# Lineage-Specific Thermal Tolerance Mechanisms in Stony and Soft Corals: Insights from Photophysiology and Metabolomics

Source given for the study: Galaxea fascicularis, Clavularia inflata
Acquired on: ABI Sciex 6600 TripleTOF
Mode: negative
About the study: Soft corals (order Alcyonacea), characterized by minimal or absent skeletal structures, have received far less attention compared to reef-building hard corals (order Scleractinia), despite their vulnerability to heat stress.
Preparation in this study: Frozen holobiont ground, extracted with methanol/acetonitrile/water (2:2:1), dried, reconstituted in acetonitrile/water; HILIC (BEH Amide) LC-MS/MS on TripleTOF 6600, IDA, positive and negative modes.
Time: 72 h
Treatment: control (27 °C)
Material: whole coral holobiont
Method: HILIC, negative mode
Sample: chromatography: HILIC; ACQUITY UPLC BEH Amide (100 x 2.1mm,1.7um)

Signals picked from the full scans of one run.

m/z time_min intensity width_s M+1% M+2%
738.5321 2.31 1.6e4 4 - -
805.5611 2.31 1.3e4 6 - -
908.6006 2.31 1.0e4 9 30 -
708.5017 2.31 6.0e3 6 - -
823.9597 2.31 5.3e3 5 - -
718.2002 2.31 4.5e3 3 - -
821.9505 2.31 2.9e3 3 - -
810.5640 2.32 2.2e4 6 60 -
765.5299 2.32 1.4e4 5 - -
681.4848 2.32 1.1e4 6 37 26
809.5827 2.32 1.1e4 8 - -
909.5669 2.32 9.5e3 8 - -
926.6451 2.32 9.4e3 9 47 21
707.5018 2.32 8.2e3 6 - -
694.4778 2.32 6.9e3 3 70 -
924.6271 2.32 5.4e3 4 57 -
679.4702 2.32 4.8e3 3 - -
823.5646 2.32 4.7e3 8 - -
159.0295 2.32 4.5e3 11 - -
655.4818 2.32 3.8e3 14 48 -
705.4845 2.32 3.5e3 4 - -
912.5300 2.32 3.1e3 9 - -
706.4864 2.32 2.7e3 3 - -
628.4311 2.32 2.4e3 7 - -
710.5155 2.32 2.3e3 7 - -
521.2866 2.33 3.1e4 11 31 7
794.5687 2.33 2.8e4 5 55 -
780.5226 2.33 2.1e4 2 58 -
792.5552 2.33 1.5e4 8 52 -
671.5123 2.33 1.3e4 10 42 -
768.5474 2.33 1.2e4 6 31 -
836.5651 2.33 7.5e3 4 - -
641.5016 2.33 6.9e3 7 39 -
278.1393 2.33 4.8e3 4 - -
907.5417 2.33 4.3e3 6 - -
698.5171 2.33 4.2e3 5 - -
842.5875 2.34 2.9e4 11 50 -
796.5508 2.34 1.7e4 4 51 -
884.6036 2.34 1.1e4 5 63 -
762.5069 2.34 9.3e3 4 52 -
683.5535 2.34 6.6e3 4 38 -
622.3838 2.34 5.6e3 8 - -
882.5846 2.34 5.0e3 5 - -
913.5760 2.34 4.8e3 3 - -
940.5955 2.34 3.4e3 5 - -
60.0173 2.34 2.9e3 39 - -
505.3383 2.34 2.8e3 9 - -
738.5053 2.35 1.8e4 7 53 -
673.4920 2.35 6.2e3 8 41 -
774.5235 2.35 6.1e3 8 - -
450.2969 2.35 4.1e3 23 - -
700.5267 2.35 2.7e3 3 - -
479.2775 2.35 2.6e3 12 - -
889.5919 2.35 2.5e3 6 - -
232.0106 2.35 2.5e3 14 - -
646.4428 2.35 2.3e3 6 - -
613.2286 2.36 2.4e4 4 56 29
766.5349 2.36 2.0e4 5 - -
784.5469 2.36 1.7e4 9 52 -
886.6167 2.36 1.3e4 5 61 -
483.2709 2.36 1.3e4 10 26 -
753.4905 2.36 1.1e4 3 - -
607.1816 2.36 1.1e4 8 - -
770.4983 2.36 9.3e3 7 39 -
737.4947 2.36 9.0e3 3 - -
740.5156 2.36 8.9e3 8 43 -
655.5210 2.36 8.4e3 5 35 -
669.4962 2.36 7.0e3 3 - -
907.5607 2.36 5.4e3 6 - -
728.5573 2.36 4.4e3 6 - -
730.5715 2.36 4.3e3 5 - -
507.2704 2.36 4.3e3 13 - -
900.5981 2.36 4.2e3 3 - -
245.0929 2.36 3.5e3 11 - -
347.1356 2.36 2.8e3 4 - -
355.2469 2.37 6.9e3 10 25 -
670.2102 2.37 5.8e3 8 - -
545.2872 2.37 3.9e3 22 - -
905.5645 2.37 3.9e3 5 - -
594.3618 2.37 3.1e3 10 - -
283.1290 2.37 2.8e3 16 - -
494.3231 2.38 1.4e4 4 30 -
762.5592 2.38 7.2e3 3 - -
872.5782 2.38 5.6e3 7 76 -
542.2683 2.38 4.4e3 6 - -
604.2601 2.38 3.9e3 6 - -
786.5097 2.38 3.0e3 6 - -
342.1240 2.38 2.8e3 5 - -
253.1044 2.39 6.6e3 14 - -
935.5808 2.39 6.1e3 3 - -
197.0308 2.39 4.3e3 12 - -
161.9685 2.39 4.1e3 10 - -
606.2753 2.39 3.8e3 5 - -
270.0648 2.39 3.1e3 5 - -
354.1583 2.39 3.0e3 5 - -
1147.5885 2.40 1.7e4 5 89 62
870.6191 2.40 1.0e4 4 45 -
647.3690 2.40 7.8e3 7 39 -
619.3380 2.40 7.4e3 7 - -
874.5823 2.40 6.2e3 5 42 -
131.0713 2.40 3.4e3 7 - -
582.3757 2.41 2.2e4 9 32 10
772.5112 2.41 1.6e4 5 44 -
430.1337 2.41 1.3e4 6 25 -
245.0448 2.41 9.4e3 6 - -
141.0170 2.41 7.0e3 9 - -
610.1652 2.41 6.1e3 4 - -
299.0185 2.41 5.5e3 7 - -
305.0875 2.41 5.0e3 6 - -
802.4900 2.41 4.7e3 3 - -
425.1253 2.41 4.7e3 4 - -
122.9755 2.41 4.3e3 7 - -
236.9917 2.41 4.0e3 7 - -
637.2801 2.41 2.9e3 5 - -
888.6256 2.41 2.9e3 3 - -
95.9523 2.41 2.8e3 5 - -
610.4072 2.41 2.7e3 7 - -
786.5600 2.41 2.5e3 5 - -
282.0646 2.41 2.3e3 3 - -
254.0700 2.42 3.1e4 6 11 -
738.3397 2.42 1.5e4 7 36 16
174.9985 2.42 8.7e3 5 - -
627.2829 2.42 8.6e3 7 33 -
608.1843 2.42 8.1e3 7 41 -
194.0485 2.42 7.0e3 5 - -
96.9601 2.42 6.7e3 8 - -
493.1298 2.42 5.3e3 5 - -
590.1548 2.42 5.0e3 12 - -
203.0231 2.42 4.6e3 12 - -
906.5645 2.42 3.7e3 7 - -
384.0860 2.42 2.8e3 3 - -
611.1596 2.42 2.8e3 3 - -
149.0452 2.42 2.5e3 12 - -
744.4813 2.43 1.4e4 3 47 18
587.5009 2.43 6.6e3 3 - -
780.5209 2.43 5.7e3 3 - -
202.0268 2.43 5.5e3 13 - -
559.4715 2.43 3.2e3 3 - -
257.0458 2.43 3.1e3 3 - -
301.0295 2.43 2.7e3 3 - -
508.3405 2.43 2.5e3 11 - -
1140.6110 2.43 2.4e3 3 - -
877.6341 2.43 2.3e3 4 - -
984.5753 2.45 1.5e4 9 45 -
1009.5875 2.45 1.3e4 7 67 26
964.6822 2.45 9.7e3 3 43 -
961.5827 2.45 9.6e3 9 43 -
579.2527 2.45 7.8e3 8 26 27
577.2394 2.45 7.7e3 5 30 -
627.2086 2.45 7.6e3 3 53 -
1072.5877 2.45 4.9e3 5 98 -
1032.5604 2.45 3.7e3 9 - -
820.5592 2.45 3.7e3 7 - -
1039.5500 2.45 3.4e3 5 - -
681.3463 2.45 3.2e3 8 - -
169.0866 2.45 2.9e3 10 - -
181.0866 2.45 2.6e3 11 - -
1043.5928 2.46 2.6e4 7 58 -
509.2870 2.46 1.2e4 12 27 -
1069.6085 2.46 1.1e4 5 70 43
568.3959 2.46 1.0e4 8 35 -
1029.5776 2.46 8.4e3 7 57 45
856.5702 2.46 7.2e3 5 45 -
584.1383 2.46 7.2e3 4 - -
226.0346 2.46 6.4e3 6 - -
596.1381 2.46 4.0e3 3 - -
507.4405 2.46 3.8e3 5 - -
401.0812 2.46 3.1e3 3 - -
940.6391 2.46 3.1e3 3 - -
586.1346 2.46 2.6e3 3 - -
123.9018 2.46 2.3e3 9 - -
218.0238 2.47 2.9e4 4 - -
1176.5887 2.47 1.9e4 5 68 59
802.5547 2.47 1.3e4 3 44 -
863.6185 2.47 1.0e4 5 - -
220.0223 2.47 9.2e3 5 - -
1003.5609 2.47 8.4e3 9 - -
1175.5788 2.47 4.9e3 3 - -
950.6325 2.47 4.2e3 3 - -
226.0125 2.47 4.0e3 9 - -
337.1229 2.47 3.4e3 12 - -
1165.5972 2.47 3.3e3 7 67 -
395.1703 2.47 2.6e3 13 - -
216.0361 2.47 2.4e3 8 - -
912.6078 2.48 2.7e4 3 50 47
230.0254 2.48 9.9e3 5 - -
1150.5746 2.48 7.6e3 3 67 71
378.9962 2.48 7.5e3 5 - -
495.4400 2.48 6.7e3 5 - -
389.2055 2.48 6.2e3 6 - -
1188.5882 2.48 5.2e3 5 45 55
232.0226 2.48 3.7e3 4 - -
385.2213 2.48 3.4e3 7 - -
405.1903 2.48 3.3e3 11 - -
1033.5627 2.48 2.9e3 7 - -
425.2158 2.48 2.8e3 11 - -
303.1377 2.48 2.7e3 10 - -
333.1219 2.48 2.7e3 4 - -
701.1644 2.48 2.7e3 3 - -
1081.5368 2.48 2.5e3 5 - -
208.9850 2.48 2.3e3 18 - -
466.1105 2.49 2.9e4 4 24 35
983.5714 2.49 2.4e4 8 - -
699.3582 2.49 1.4e4 9 37 -
381.1906 2.49 1.3e4 16 20 -
383.2052 2.49 1.2e4 13 18 -
391.2109 2.49 8.8e3 13 24 -
673.3411 2.49 6.1e3 10 35 -
908.6221 2.49 4.8e3 4 - -
399.1982 2.49 4.3e3 8 - -
423.1995 2.49 4.1e3 9 - -
537.4860 2.49 3.9e3 5 - -
224.0323 2.49 3.8e3 9 - -
655.3325 2.49 3.6e3 10 - -
387.1904 2.49 3.1e3 6 - -
193.0174 2.49 3.1e3 21 - -
228.0063 2.49 2.9e3 8 - -
380.9939 2.49 2.6e3 3 - -
937.5817 2.49 2.6e3 10 - -
479.4081 2.49 2.6e3 3 - -
419.1748 2.49 2.5e3 5 - -
413.1794 2.49 2.3e3 16 - -
674.5059 2.49 2.3e3 4 - -
339.1806 2.50 1.1e4 28 - -
884.5790 2.50 7.4e3 3 - -
393.2248 2.50 6.7e3 10 - -
253.9894 2.50 4.6e3 6 - -
390.2371 2.50 4.4e3 6 - -
368.2152 2.50 4.1e3 13 - -
494.1782 2.50 4.0e3 5 - -
403.1836 2.50 3.9e3 9 - -
427.2307 2.50 2.7e3 8 - -
401.1710 2.50 2.5e3 10 - -
321.1694 2.50 2.4e3 14 - -
629.2231 2.50 2.3e3 5 - -
481.2558 2.51 2.2e4 3 25 -
593.2337 2.51 6.1e3 12 35 -
230.1392 2.51 5.9e3 4 - -
467.4076 2.51 4.4e3 5 - -
595.2423 2.51 3.3e3 9 - -
896.6127 2.51 3.2e3 3 - -
670.5212 2.51 2.5e3 5 - -
954.5032 2.51 2.3e3 7 - -
559.3003 2.52 1.4e4 4 - -
1143.4913 2.52 6.2e3 3 - -
1103.4269 2.52 5.8e3 5 - -
1049.4759 2.52 5.4e3 5 59 -
509.4544 2.52 5.0e3 5 - -
554.3436 2.52 5.0e3 19 - -
1089.4509 2.52 4.4e3 4 - -
575.2263 2.52 4.0e3 5 - -
1083.5496 2.52 3.9e3 6 - -
988.3522 2.52 3.5e3 6 - -
522.2818 2.52 2.8e3 3 - -
1091.4534 2.52 2.5e3 4 - -
1051.4871 2.53 1.8e4 5 52 78
990.3596 2.53 1.4e4 5 - -
1105.4314 2.53 7.0e3 4 53 48
977.5497 2.53 5.3e3 10 - -
670.1950 2.53 5.2e3 7 - -
1067.4554 2.53 4.2e3 6 - -
1087.4465 2.53 3.4e3 4 83 -
343.0360 2.53 3.2e3 4 - -
789.5437 2.53 2.5e3 3 - -
361.1755 2.54 1.1e4 3 - -
397.2580 2.54 7.1e3 15 - -
1004.5642 2.54 6.2e3 10 - -
1128.5880 2.54 4.2e3 3 - -
400.2014 2.54 2.3e3 4 - -
758.4927 2.56 4.2e3 3 - -
929.5248 2.57 2.6e4 10 63 -
1078.4157 2.57 3.5e3 4 - -
1043.4415 2.57 3.3e3 4 - -
1023.4512 2.57 3.2e3 2 - -
962.4195 2.57 3.1e3 3 - -
1106.5649 2.57 2.8e3 6 107 -
1025.4752 2.58 1.9e4 4 51 76
964.4288 2.58 1.5e4 4 - -
907.5397 2.58 1.3e4 7 53 -
1129.4833 2.58 1.2e4 2 58 -
211.1085 2.58 8.9e3 4 - -
966.4244 2.58 6.9e3 3 - -
1079.4133 2.58 6.2e3 4 51 60
1063.4439 2.58 5.5e3 4 - -
92.0254 2.58 5.4e3 8 - -
898.5891 2.58 5.1e3 8 33 -
609.2347 2.58 3.9e3 10 - -
978.5424 2.58 3.6e3 10 - -
634.2945 2.58 2.4e3 6 - -
909.5562 2.59 2.3e4 4 51 -
613.2388 2.59 1.6e4 4 26 44
677.1188 2.59 1.6e4 4 17 78
172.0207 2.59 1.0e4 6 - -
509.2858 2.59 8.4e3 2 - -
133.6283 2.59 8.3e3 8 - -
280.0406 2.59 7.5e3 7 - -
905.5252 2.59 6.6e3 5 40 -
553.5171 2.59 5.8e3 4 - -
953.4964 2.59 4.7e3 3 - -
575.2516 2.59 3.4e3 4 - -
951.5707 2.60 3.1e4 4 39 35
170.0234 2.60 2.8e4 7 - -
939.4894 2.60 2.7e4 5 64 -
271.9996 2.60 2.2e4 17 - -
367.2113 2.60 1.9e4 15 - -
243.0617 2.60 1.8e4 7 9 -
952.5717 2.60 1.1e4 6 95 31
665.1828 2.60 6.7e3 2 - -
653.2027 2.60 6.6e3 4 - -
887.5699 2.60 5.5e3 5 - -
730.4629 2.60 5.4e3 2 - -
1041.4457 2.60 4.1e3 5 - -
136.8911 2.60 4.1e3 18 - -
883.5423 2.60 2.6e3 6 - -
939.4837 2.61 3.2e4 5 54 -
553.2663 2.61 1.7e4 4 - -
873.3365 2.61 9.5e3 4 73 46
671.1974 2.61 5.6e3 4 - -
507.2724 2.61 5.5e3 4 - -
1005.4873 2.61 4.9e3 3 - -
1001.4593 2.61 2.6e3 5 - -
670.1858 2.62 2.7e4 3 - -
641.1114 2.62 2.3e4 3 61 -
733.1779 2.62 1.6e4 3 49 -
609.1839 2.62 1.1e4 4 - -
731.1672 2.62 5.2e3 3 - -
407.2032 2.62 3.3e3 5 - -
848.2444 2.62 3.2e3 3 - -
1032.1705 2.62 2.7e3 2 - -
563.1918 2.62 2.7e3 4 - -
398.2634 2.62 2.4e3 8 - -
531.1652 2.63 2.2e4 3 39 21
701.1151 2.63 1.6e4 4 54 102
917.5024 2.63 1.5e4 4 58 -
229.0656 2.63 1.0e4 4 - -
659.1512 2.63 7.6e3 5 - -
658.1436 2.63 7.0e3 3 - -
660.1538 2.63 6.6e3 5 65 -
134.8649 2.63 2.6e3 9 - -
624.1783 2.63 2.5e3 4 - -
142.9984 2.63 2.5e3 16 - -
481.2560 2.64 2.8e4 2 17 -
397.1434 2.64 5.5e3 2 - -
915.4891 2.64 3.2e3 4 - -
591.2165 2.64 2.4e3 13 - -
991.5197 2.65 8.6e3 5 46 -
675.1436 2.65 5.0e3 9 - -
686.4106 2.65 3.9e3 5 - -
606.3735 2.65 3.1e3 4 - -
341.0639 2.66 2.3e4 9 - -
144.8695 2.66 2.1e4 24 - -
146.8664 2.66 2.0e4 25 - -
1023.5102 2.66 1.9e4 4 65 -
895.5161 2.66 1.8e4 3 51 -
546.3401 2.66 1.6e4 4 - -
337.1226 2.66 1.6e4 3 15 -
226.9958 2.66 1.6e4 21 - -
300.0391 2.66 1.5e4 26 - -
217.0282 2.66 1.4e4 10 - -
325.2012 2.66 9.7e3 20 - -
343.0611 2.66 8.2e3 8 - -
273.9967 2.66 8.1e3 19 - -
228.9939 2.66 6.2e3 23 - -
623.1752 2.66 6.0e3 5 - -
627.2790 2.66 5.6e3 2 - -
893.5044 2.66 5.5e3 2 - -
648.4582 2.66 4.8e3 3 - -
675.1345 2.66 4.6e3 6 44 -
236.0228 2.66 4.5e3 18 - -
981.4994 2.66 4.1e3 11 - -
259.0150 2.66 4.0e3 26 - -
323.0530 2.66 2.9e3 12 - -
155.9107 2.67 1.3e4 16 - -
258.9212 2.67 1.1e4 13 - -
198.9540 2.67 1.1e4 18 - -
157.9081 2.67 1.0e4 16 - -
287.0765 2.67 7.3e3 11 - -
621.1752 2.67 4.4e3 3 - -
182.9319 2.67 3.6e3 13 - -
330.9181 2.67 3.4e3 13 - -
800.5341 2.67 2.4e3 9 - -
1004.5329 2.67 2.4e3 5 76 -
869.4996 2.67 2.3e3 4 - -
658.3835 2.68 1.3e4 4 31 30
871.5167 2.68 6.7e3 4 47 44
682.4209 2.68 2.4e3 4 - -
517.3236 2.69 6.0e3 12 - -
578.3429 2.69 3.8e3 5 - -
540.3656 2.69 3.7e3 12 - -
1009.5274 2.70 2.7e4 7 58 53
999.5068 2.70 2.3e4 5 61 57
1007.5138 2.70 8.9e3 8 54 -
997.4973 2.70 7.2e3 4 50 -
640.3721 2.70 6.0e3 3 - -
620.4243 2.70 5.4e3 3 - -
312.9084 2.70 4.7e3 14 23 -
276.9319 2.70 2.4e3 14 - -
830.5878 2.71 1.6e4 5 50 -
657.1383 2.71 6.2e3 5 - -
305.0861 2.71 5.1e3 8 - -
